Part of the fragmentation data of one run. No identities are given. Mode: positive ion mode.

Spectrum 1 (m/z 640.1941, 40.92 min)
280.976	999
283.148	23
297.006	767
298.898	362
299.842	23
329.187	30
355.073	515
371.024	170
373.055	134
442.533	18
453.553	28
460.325	22
463.325	21
504.701	21
522.551	19
542.464	24
552.548	45
563.307	27
577.565	62
583.279	22
593.423	30
594.447	198
595.142	714
606.013	30
621.443	29
622.324	67
623.606	33
630.404	19

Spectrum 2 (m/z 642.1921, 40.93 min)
223.041	144
281.088	309
282.006	66
283.033	159
297.067	220
298.039	63
299.068	551
355.067	452
356.019	96
357.086	113
371.111	455
373.029	192
375.047	62
429.200	74
445.156	384
469.235	62
519.124	58
577.228	81
578.391	97
579.111	125
591.916	70
593.185	999
596.275	116
597.100	648
597.711	69
607.268	111
624.441	108
625.346	61

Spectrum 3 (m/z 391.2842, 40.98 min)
113.074	339
148.911	908
166.973	177
260.948	232
275.160	11
279.093	999
279.966	13
328.180	16
333.233	12
346.190	22
373.264	89
374.229	11

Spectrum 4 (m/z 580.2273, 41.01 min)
183.966	77
267.050	47
282.215	49
342.902	52
354.993	135
363.245	66
364.217	48
371.078	999
439.351	100
445.090	553
447.250	58
460.939	61
473.231	65
475.973	95
482.341	152
492.117	88
499.368	95
503.250	67
506.273	103
517.539	336
518.231	48
522.433	99
534.567	94
535.522	389
561.497	141
562.416	793
563.400	250
564.125	740

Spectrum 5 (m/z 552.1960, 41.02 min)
123.036	41
124.106	46
135.024	64
135.993	39
137.066	58
149.061	43
219.193	88
220.226	107
221.112	105
237.174	204
238.197	316
239.175	340
240.193	263
241.188	114
294.211	59
295.317	41
314.329	49
315.305	41
355.166	42
371.079	999
445.114	449
477.655	88
489.431	62
495.534	39
507.446	242
533.368	63
534.446	157
535.378	92

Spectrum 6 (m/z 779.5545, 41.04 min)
231.019	98
269.263	72
313.262	42
314.250	47
339.355	80
361.308	106
435.350	39
449.162	46
525.227	232
541.167	41
543.480	38
549.615	221
562.529	37
594.471	86
607.657	50
620.535	37
623.554	53
625.553	237
638.529	124
681.400	132
687.570	65
698.269	55
715.801	55
721.111	60
743.480	52
747.533	97
761.566	999
762.488	240

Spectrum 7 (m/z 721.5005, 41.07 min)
183.999	951
184.983	149
267.220	71
311.325	140
313.192	117
332.243	75
391.114	78
447.146	76
461.366	81
520.151	75
536.335	126
549.351	254
573.490	69
577.301	81
578.598	196
589.419	104
595.544	369
623.530	242
640.473	160
645.393	86
661.520	184
663.580	167
686.617	86
689.567	89
699.440	70
703.484	999
704.550	216
712.531	80

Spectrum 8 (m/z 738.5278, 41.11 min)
364.283	198
375.241	906
382.380	103
455.312	145
456.517	148
475.234	139
489.256	99
510.757	104
531.492	129
553.705	226
566.638	210
567.543	126
597.683	418
602.506	410
633.539	147
640.481	260
657.612	241
661.731	155
665.068	145
667.851	101
675.753	999
678.525	137
680.367	162
693.567	236
698.929	104
704.598	104
720.558	597
721.701	303

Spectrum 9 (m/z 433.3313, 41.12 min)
85.111	193
99.058	104
127.045	342
141.040	493
148.916	426
210.810	12
269.180	12
275.027	999
289.056	899
289.981	12
293.089	153
307.162	178
318.925	19
320.864	124
322.943	89
342.816	13
345.090	15
370.256	12
388.192	16
415.289	44
416.247	19
417.062	13

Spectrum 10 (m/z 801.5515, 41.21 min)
91.978	13
125.000	24
184.073	999
185.077	103
219.174	225
236.214	11
241.729	12
292.856	15
299.728	13
310.026	13
539.441	13
787.285	12

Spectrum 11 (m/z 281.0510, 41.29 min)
105.012	19
119.127	23
123.070	59
125.045	30
129.098	29
143.159	17
153.202	27
165.138	35
169.078	40
175.154	18
179.144	39
185.205	21
193.105	34
197.161	27
203.075	18
206.941	41
211.118	17
221.128	299
223.129	116
225.106	41
235.167	81
236.112	27
237.923	24
245.206	163
251.016	28
253.161	60
263.147	999
264.270	120

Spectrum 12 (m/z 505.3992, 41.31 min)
194.177	90
195.194	70
221.066	110
222.099	55
281.091	259
282.153	210
283.030	999
341.063	152
343.049	169
346.231	80
347.305	146
363.354	73
364.001	70
375.295	65
415.175	213
417.135	437
429.454	67
442.194	57
445.426	94
447.418	277
459.410	75
460.311	273
477.938	61
487.435	422
488.357	159
489.149	382
491.459	76
497.213	203

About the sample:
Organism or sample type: Mus musculus
MS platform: LTQ Orbitrap Velos Pro
Material: lung
Method: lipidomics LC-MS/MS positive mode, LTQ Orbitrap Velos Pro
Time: 4 days
Dataset: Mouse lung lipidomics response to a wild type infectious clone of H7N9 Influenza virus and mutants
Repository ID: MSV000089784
